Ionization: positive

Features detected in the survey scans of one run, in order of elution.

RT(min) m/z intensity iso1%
6.25 797.535 5.1e3 29
6.25 184.985 4.3e3 -
6.25 250.624 4.1e3 -
6.25 147.034 4.0e3 -
6.26 630.308 4.7e3 32
6.26 217.104 4.3e3 -
6.26 292.657 2.4e4 33
6.26 316.229 6.3e3 -
6.26 265.600 5.1e3 -
6.27 568.337 2.9e4 26
6.27 255.628 2.0e4 21
6.27 291.252 1.7e4 16
6.27 473.264 1.7e4 55
6.27 336.309 1.6e4 -
6.27 757.468 1.3e4 -
6.27 538.244 1.2e4 -
6.27 365.136 8.3e3 -
6.27 555.235 6.1e3 -
6.27 380.335 5.9e3 -
6.27 151.095 5.4e3 -
6.27 808.580 5.3e3 -
6.27 560.219 4.4e3 -
6.27 780.543 4.3e3 45
6.27 467.206 4.2e3 -
6.27 357.260 2.7e4 19
6.27 477.275 2.3e4 -
6.27 335.279 1.8e4 -
6.27 454.679 1.7e4 -
6.27 282.277 9.5e3 -
6.27 433.233 8.3e3 25
6.27 510.213 5.2e3 -
6.27 691.464 4.2e3 -
6.28 366.336 2.5e4 20
6.28 603.299 2.3e4 25
6.28 490.222 1.1e4 25
6.28 945.516 9.1e3 41
6.28 472.212 7.3e3 -
6.28 618.246 5.4e3 -
6.28 431.186 5.1e3 -
6.28 513.262 1.9e4 43
